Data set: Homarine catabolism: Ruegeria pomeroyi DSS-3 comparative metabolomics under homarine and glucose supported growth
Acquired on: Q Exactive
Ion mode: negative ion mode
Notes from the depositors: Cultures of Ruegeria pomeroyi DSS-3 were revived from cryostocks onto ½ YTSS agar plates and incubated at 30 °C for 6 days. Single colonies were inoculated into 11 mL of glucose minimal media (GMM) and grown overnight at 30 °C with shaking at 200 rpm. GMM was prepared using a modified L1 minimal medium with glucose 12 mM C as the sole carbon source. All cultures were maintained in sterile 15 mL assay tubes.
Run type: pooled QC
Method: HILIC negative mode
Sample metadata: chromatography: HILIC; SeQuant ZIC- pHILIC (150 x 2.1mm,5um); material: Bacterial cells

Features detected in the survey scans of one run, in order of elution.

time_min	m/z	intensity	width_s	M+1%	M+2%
15.74	61.0032	5.0e4	11	-	-
15.74	117.0908	4.4e4	28	-	-
15.74	68.9944	4.2e4	32	-	-
15.75	143.9145	5.9e4	5	-	-
15.75	147.0300	4.7e4	11	-	-
15.75	61.0269	4.0e4	15	-	-
15.75	82.9597	3.4e4	11	-	-
15.77	143.0350	3.4e4	12	-	-
15.79	61.0159	6.5e4	5	-	-
15.79	227.2012	3.7e4	12	-	-
15.79	239.1399	3.3e4	19	-	-
15.79	61.0042	3.3e4	8	-	-
15.82	158.0350	3.7e4	27	-	-
15.83	193.0724	5.5e4	65	-	-
15.83	115.0290	4.1e4	17	-	-
15.85	148.9608	1.6e5	49	-	-
15.85	80.9156	5.0e4	7	-	-
15.85	194.9299	4.6e4	26	-	-
15.86	61.0168	8.1e4	9	-	-
15.88	126.0297	3.8e4	8	-	-
15.88	76.9867	3.7e4	5	-	-
15.88	136.9485	3.5e4	17	-	-
15.88	177.0411	3.5e4	8	-	-
15.90	203.0568	3.7e4	12	-	-
15.91	96.9762	1.5e5	55	-	-
15.91	174.9735	4.1e4	44	-	-
15.93	227.0872	3.9e4	23	-	-
15.93	141.9652	3.9e4	15	-	-
15.93	194.9393	3.4e4	43	-	-
15.93	150.9585	3.3e4	16	-	-
15.94	61.0358	9.1e4	27	-	-
15.94	166.9565	4.1e4	16	-	-
15.94	142.9621	3.5e4	15	-	-
15.96	61.0256	4.7e4	37	-	-
15.96	272.8837	4.6e4	5	-	-
15.98	122.9664	4.4e4	66	-	-
15.98	141.0295	3.8e4	22	-	-
15.99	222.9146	5.3e4	34	-	-
15.99	126.0297	4.6e4	7	-	-
15.99	174.9539	4.6e4	52	-	-
15.99	115.0137	4.4e4	25	-	-
15.99	115.0056	4.3e4	98	-	-
15.99	94.0398	4.0e4	6	-	-
16.01	90.0085	1.5e5	5	-	-
16.01	160.0507	1.4e5	6	-	-
16.01	146.0350	1.1e5	6	-	-
16.01	119.0602	7.6e4	6	-	-
16.01	174.0777	6.2e4	9	-	-
16.01	137.0457	4.7e4	19	-	-
16.01	207.0881	4.0e4	10	-	-
16.01	199.0732	4.0e4	9	-	-
16.01	176.0457	3.9e4	28	-	-
16.02	338.8952	3.3e4	28	-	-
16.04	194.9052	2.2e5	110	-	-
16.04	173.9767	3.5e4	28	-	-
16.04	107.0369	3.3e4	7	-	-
16.05	166.0534	1.2e5	203	-	-
16.05	61.0133	3.6e4	7	-	-
16.10	117.9274	8.8e4	76	-	-
16.13	213.0885	5.4e4	11	-	-
16.13	227.0824	4.4e4	32	-	-
16.13	226.0730	3.7e4	7	-	-
16.15	112.9843	3.1e5	95	-	-
16.15	66.0085	2.6e5	11	-	-
16.15	104.0241	5.1e4	21	-	-
16.16	114.9328	5.0e4	58	-	-
16.16	61.0264	4.9e4	22	-	-
16.16	61.0190	4.6e4	12	-	-
16.16	162.9591	4.4e4	99	-	-
16.16	176.9412	3.8e4	6	-	-
16.18	96.0554	1.1e5	15	-	-
16.18	173.0460	1.0e5	14	-	-
16.18	190.0726	1.0e5	11	-	-
16.18	180.0770	5.2e4	25	-	-
16.18	137.0457	5.0e4	8	-	-
16.18	232.9241	4.5e4	104	-	-
16.18	141.0295	3.9e4	11	-	-
16.18	176.0569	3.7e4	19	-	-
16.18	125.0709	3.5e4	13	-	-
16.20	159.0666	2.2e5	18	-	-
16.20	143.9146	1.4e5	7	-	-
16.20	100.9843	1.2e5	121	-	-
16.20	99.9245	7.2e4	62	-	-
16.20	94.0034	6.6e4	11	-	-
16.20	188.0570	5.6e4	15	-	-
16.20	196.0621	5.1e4	12	-	-
16.20	149.0539	3.9e4	17	-	-
16.20	207.0881	3.8e4	7	-	-
16.20	164.0650	3.7e4	14	-	-
16.20	229.0839	3.5e4	29	-	-
16.20	162.0299	3.5e4	13	-	-
16.21	121.0507	3.5e5	27	-	-
16.21	130.0399	3.4e5	12	9	-
16.21	133.0508	2.9e5	17	-	-
16.21	118.0398	2.7e5	18	-	-
16.21	107.0238	2.4e5	13	-	-
16.21	186.0777	2.0e5	15	-	-
16.21	187.0617	1.5e5	12	-	-
16.21	177.0773	1.4e5	18	-	-
16.21	119.0239	1.1e5	13	-	-
16.21	161.0823	1.0e5	25	-	-
16.21	214.0811	9.4e4	12	-	-
16.21	210.0780	7.5e4	18	-	-
16.21	160.0619	6.9e4	12	-	-
16.21	89.0132	6.7e4	17	-	-
16.21	156.0556	6.6e4	13	-	-
16.21	185.0823	6.5e4	23	-	-
16.21	176.0456	5.6e4	6	-	-
16.21	200.0572	5.1e4	26	-	-
16.21	85.0394	4.8e4	24	-	-
16.21	203.0567	4.5e4	13	-	-
16.21	199.0618	4.4e4	8	-	-
16.21	241.0837	4.2e4	10	-	-
16.21	142.0400	4.2e4	13	-	-
16.21	188.0935	4.1e4	8	-	-
16.21	94.0398	3.6e4	25	-	-
16.21	237.0891	3.6e4	9	-	-
16.23	172.0619	1.3e5	14	-	-
16.23	198.0778	1.1e5	15	-	-
16.23	173.0823	1.1e5	12	-	-
16.23	61.0166	1.0e5	9	-	-
16.23	166.0613	9.1e4	25	-	-
16.23	164.0820	6.4e4	12	-	-
16.23	203.0933	6.0e4	12	-	-
16.23	162.0776	5.5e4	14	-	-
16.23	176.0820	5.0e4	14	-	-
16.23	72.9918	4.3e4	38	-	-
16.23	169.0511	4.1e4	11	-	-
16.23	95.0602	4.1e4	23	-	-
16.23	144.9744	3.9e4	16	-	-
16.23	168.0769	3.7e4	19	-	-
16.23	168.0405	3.5e4	15	-	-
16.23	82.0478	3.4e4	11	-	-
16.24	61.0007	2.4e5	26	-	-
16.24	61.0060	6.8e4	11	-	-
16.24	76.9867	5.6e4	45	-	-
16.24	232.0837	4.5e4	12	-	-
16.24	255.0995	4.0e4	19	-	-
16.24	177.0409	3.7e4	17	-	-
16.26	61.0029	4.9e4	6	-	-
16.26	243.0998	3.3e4	4	-	-
16.29	239.1398	3.3e4	12	-	-
16.29	157.0111	3.3e4	13	-	-
16.32	165.0184	8.8e4	13	-	-
16.34	84.9894	3.8e4	86	-	-
16.35	115.0024	4.6e4	9	-	-
16.35	78.9176	3.7e4	9	-	-
16.37	209.0085	1.8e5	10	20	-
16.37	204.0885	6.3e4	26	-	-
16.37	71.0125	3.8e4	9	-	-
16.37	158.0350	3.8e4	11	-	-
16.42	147.0301	4.4e4	9	-	-
16.42	243.0998	4.1e4	13	-	-
16.42	242.1042	3.6e4	25	-	-
16.46	162.0299	3.5e4	7	-	-
16.48	141.0295	4.6e4	21	-	-
16.50	195.9052	4.5e4	52	-	-
16.50	191.9748	3.8e4	18	-	-
16.50	147.0189	3.8e4	12	-	-
16.50	241.0838	3.7e4	9	-	-
16.54	61.0164	5.8e4	15	-	-
16.54	61.0090	3.3e4	10	-	-
16.56	61.0260	3.7e4	25	-	-
16.61	156.9387	3.6e4	145	-	-
16.62	214.0813	8.6e4	12	-	-
16.62	227.0765	3.7e4	11	-	-
16.62	211.0733	3.4e4	24	-	-
16.62	117.0446	3.4e4	10	-	-
16.64	117.0908	4.7e4	58	-	-
16.65	107.0369	5.3e4	13	-	-
16.65	176.0569	4.0e4	25	-	-
16.65	229.0839	3.9e4	8	-	-
16.65	230.1043	3.8e4	17	-	-
16.65	226.0731	3.8e4	13	-	-
16.65	119.0432	3.3e4	8	-	-
16.67	427.1239	4.2e4	8	-	-
16.67	237.0891	3.4e4	8	-	-
16.68	133.9840	7.8e4	73	-	-
16.68	232.9240	4.7e4	30	-	-
16.68	61.0140	4.2e4	47	-	-
16.70	122.0348	3.0e5	24	-	-
16.70	243.0997	4.6e4	7	-	-
16.70	165.0405	4.0e4	35	-	-
16.70	85.0394	3.9e4	5	-	-
16.70	255.1000	3.5e4	11	-	-
16.72	142.0399	3.7e4	13	-	-
16.72	203.0567	3.6e4	15	-	-
16.73	205.0725	5.0e4	13	-	-
16.73	177.0409	4.5e4	22	-	-
16.73	148.0617	3.9e4	13	-	-
16.73	149.0540	3.6e4	20	-	-
16.78	322.9184	4.0e4	27	-	-
16.78	166.9565	3.3e4	10	-	-
16.79	84.9894	3.7e4	30	-	-
16.79	216.1347	3.5e4	20	-	-
16.81	61.0007	2.2e5	22	-	-
16.81	126.0297	3.5e4	16	-	-
16.81	82.0478	3.4e4	10	-	-
16.83	174.9735	4.2e4	55	-	-
16.90	149.9616	3.4e4	20	-	-
16.92	205.0725	6.2e4	7	-	-
16.92	99.9245	4.4e4	9	-	-
16.94	76.9867	5.0e4	7	-	-
16.94	103.0388	3.5e4	13	-	-
16.95	61.0358	1.1e5	15	-	-
16.95	210.0589	9.4e4	19	-	-
16.95	92.0492	8.3e4	28	-	-
16.95	80.0105	5.7e4	35	-	-
16.95	82.9597	4.6e4	9	-	-
16.95	61.0261	4.5e4	25	-	-
16.95	112.0140	4.4e4	16	-	-
16.95	129.0545	4.3e4	80	-	-
16.95	115.0024	3.7e4	45	-	-
16.97	214.9331	6.8e4	112	-	-
16.97	176.0821	5.4e4	25	-	-
16.98	93.0081	1.3e5	34	-	-
16.98	61.0167	6.4e4	12	-	-
16.98	61.0040	5.3e4	14	-	-
16.98	115.0056	4.8e4	43	-	-
16.98	61.0262	4.6e4	41	-	-
16.98	61.0079	4.2e4	19	-	-
16.98	61.0200	4.1e4	8	-	-
16.98	85.0394	4.0e4	24	-	-
16.98	155.0583	3.9e4	9	-	-
16.98	168.0769	3.4e4	5	-	-
17.00	185.0824	8.1e4	24	-	-
17.00	107.0369	4.9e4	17	-	-
17.00	149.0346	4.5e4	21	-	-
17.01	68.0241	3.4e4	11	-	-
17.05	141.0004	5.7e4	48	-	-
17.05	158.0350	4.1e4	65	-	-
17.05	158.0714	3.7e4	28	-	-
17.08	214.0800	9.2e4	149	-	-
17.08	61.0142	6.7e4	42	-	-
17.08	283.6371	4.0e4	463	-	-
17.08	123.9008	4.0e4	16	-	-
17.12	237.0891	3.5e4	21	-	-
17.14	61.0023	6.1e4	5	-	-
17.14	137.0458	5.3e4	51	-	-
17.14	129.0546	4.5e4	21	-	-
17.14	227.2013	3.6e4	29	-	-
17.16	131.0352	3.7e5	21	-	-
17.16	66.0085	2.4e5	6	-	-
17.16	124.0504	2.3e5	25	-	-
17.16	160.0507	1.3e5	36	-	-
17.16	134.0712	9.7e4	10	-	-
17.16	108.0554	7.8e4	14	-	-
17.16	107.0369	5.5e4	15	-	-
17.16	76.0027	5.5e4	20	-	-
17.16	162.0775	5.3e4	19	-	-
17.16	147.0301	5.3e4	34	-	-
17.16	154.0612	5.1e4	19	-	-
17.16	199.0619	5.0e4	25	-	-
17.16	169.0510	4.6e4	11	-	-
17.16	72.9918	4.5e4	54	-	-
17.16	135.0189	4.4e4	10	-	-
17.16	167.0566	4.0e4	17	-	-
17.16	115.0056	3.8e4	7	-	-
17.17	87.0075	9.9e4	34	-	-
17.17	89.0231	5.2e4	54	-	-
17.17	232.9240	4.8e4	43	-	-
17.17	221.1542	3.6e4	15	-	-
17.19	117.9274	3.9e4	12	-	-
17.20	227.0687	5.1e4	39	-	-
17.20	82.9596	3.7e4	7	-	-
17.22	165.0406	4.1e4	25	-	-
17.22	115.0501	3.6e4	9	-	-
17.23	142.0399	3.6e4	13	-	-
17.25	214.0802	1.0e5	21	-	-
17.25	157.0112	4.3e4	20	-	-
17.25	61.0090	3.9e4	9	-	-
17.25	144.9744	3.7e4	42	-	-
17.27	65.9972	2.5e5	21	-	-
17.27	146.0542	7.8e4	10	-	-
17.27	94.0034	7.4e4	14	-	-
17.27	104.0241	6.7e4	27	-	-
17.27	158.0462	6.2e4	20	-	-
17.27	112.0392	5.5e4	48	-	-
17.27	213.0891	5.1e4	7	-	-
17.27	95.0601	4.3e4	33	-	-
17.27	153.0295	4.2e4	17	-	-
17.27	79.0289	3.9e4	8	-	-
17.27	141.0295	3.7e4	17	-	-
17.27	119.0352	3.5e4	9	-	-
17.27	97.0030	3.5e4	6	-	-
17.27	218.1040	3.3e4	6	-	-
17.27	148.0617	3.3e4	15	-	-
17.28	122.0348	3.7e5	38	-	-
17.28	125.0345	1.9e5	26	-	-
17.28	90.0085	1.2e5	17	-	-
17.28	164.0456	1.1e5	9	-	-
17.28	140.0454	1.0e5	8	-	-
17.28	222.9144	6.4e4	8	-	-
17.28	61.0039	5.4e4	51	-	-
17.28	196.0622	4.9e4	34	-	-
17.28	176.0569	4.7e4	18	-	-
17.28	180.0770	4.4e4	14	-	-
17.28	117.0445	3.5e4	20	-	-
17.28	185.0460	3.4e4	12	-	-
17.30	97.0394	2.1e5	25	-	-
17.30	161.0459	1.4e5	12	-	-
17.30	146.0349	1.2e5	26	-	-
17.30	135.0665	6.0e4	11	-	-
17.30	168.0769	5.0e4	15	-	-
17.30	94.0398	4.3e4	21	-	-
17.30	98.9546	4.1e4	8	-	-
17.30	219.0883	3.6e4	8	-	-
17.30	232.0835	3.5e4	8	-	-
17.31	238.9482	8.0e4	122	-	-
17.31	338.8952	4.3e4	80	-	-
17.31	85.0395	3.4e4	5	-	-
17.31	211.0733	3.4e4	12	-	-
17.33	61.0167	5.5e4	15	-	-
17.33	173.9767	4.2e4	20	-	-
17.33	162.9591	3.5e4	16	-	-
17.34	132.9832	2.6e5	411	-	-
17.34	190.9741	7.2e4	87	-	-
17.34	246.9298	6.7e4	36	-	-
17.36	227.2013	3.5e4	8	-	-
17.38	61.0269	4.2e4	9	-	-
17.38	159.0302	3.3e4	16	-	-
17.39	243.0999	3.6e4	15	-	-
17.44	180.9573	1.5e5	194	-	-
17.44	96.9835	5.3e4	80	-	-
17.44	107.0370	4.9e4	7	-	-
17.44	141.0295	4.0e4	12	-	-
17.44	128.0090	3.5e4	10	-	-
17.45	239.1397	4.0e4	4	-	-
17.45	155.0582	3.8e4	15	-	-
17.47	214.0804	8.7e4	66	-	-
17.49	61.0165	8.0e4	7	-	-
17.49	272.9242	6.7e4	8	-	-
17.49	166.9565	4.0e4	65	-	-
17.49	192.9717	4.0e4	31	-	-
17.49	322.9184	3.3e4	39	-	-
17.52	213.0885	3.6e4	8	-	-
17.53	80.0105	4.9e4	59	-	-
17.53	136.9485	3.4e4	12	-	-
17.55	115.0137	4.3e4	66	-	-
17.56	227.0627	3.6e4	27	-	-
17.58	142.0399	4.8e4	10	-	-
17.58	115.0056	3.8e4	49	-	-
17.58	237.0891	3.6e4	6	-	-
17.60	162.0299	4.4e4	28	-	-
17.60	176.0569	4.0e4	21	-	-
17.60	143.0352	3.4e4	8	-	-
17.61	61.0168	7.5e4	5	-	-
17.61	84.9894	4.7e4	46	-	-
17.61	227.2013	4.4e4	17	-	-
17.61	243.0999	3.6e4	21	-	-
17.64	171.1382	5.2e4	9	-	-
17.66	61.0051	3.7e4	16	-	-
17.66	71.0125	3.5e4	13	-	-
17.67	199.0619	3.6e4	12	-	-
17.67	218.0679	3.6e4	16	-	-
17.67	85.0394	3.5e4	26	-	-
17.67	165.0408	3.3e4	9	-	-
17.67	207.0883	3.3e4	12	-	-
17.69	96.9588	3.1e5	38	-	-
17.69	76.0027	4.5e4	23	-	-
17.71	99.0187	1.6e5	131	-	-
17.72	200.0571	3.7e4	22	-	-
17.74	61.0162	4.5e4	20	-	-
17.77	95.0601	4.3e4	16	-	-
17.77	241.0840	4.1e4	32	-	-
17.79	119.0239	1.1e5	6	-	-
17.79	133.0396	9.0e4	9	-	-
17.79	196.0621	5.4e4	25	-	-
17.79	176.0457	4.6e4	42	-	-
17.79	217.0726	4.1e4	8	-	-
17.79	177.0409	3.9e4	37	-	-
17.79	338.8954	3.7e4	18	-	-
17.79	173.9767	3.6e4	38	-	-
17.79	255.0997	3.6e4	10	-	-
17.80	157.0113	3.5e4	25	-	-
17.80	211.0732	3.3e4	15	-	-
17.82	84.0271	4.1e4	49	-	-
17.83	174.0664	6.7e4	14	-	-
17.83	147.0302	4.5e4	9	-	-
17.83	92.0322	4.1e4	29	-	-
17.86	80.9639	3.6e5	4	-	-
17.90	144.9744	3.6e4	40	-	-
17.91	174.9735	3.8e4	47	-	-
17.91	171.1018	3.5e4	7	-	-
17.94	112.9843	3.6e5	170	-	-
17.94	103.0388	4.1e4	22	-	-
17.96	143.1067	1.2e5	308	-	-
17.96	61.0260	5.3e4	36	-	-
17.96	232.9240	4.1e4	14	-	-
17.97	182.0563	3.7e4	8	-	-
17.97	156.9387	3.3e4	35	-	-
17.99	143.0703	3.4e4	10	-	-
18.01	162.0776	4.5e4	26	-	-
18.02	71.0125	3.9e4	15	-	-
18.04	94.0398	3.6e4	6	-	-
18.05	230.1044	4.7e4	58	-	-
18.05	157.0860	4.3e4	18	-	-
18.05	132.0192	4.3e4	12	-	-
18.05	141.9653	3.6e4	15	-	-
18.05	115.0501	3.3e4	6	-	-
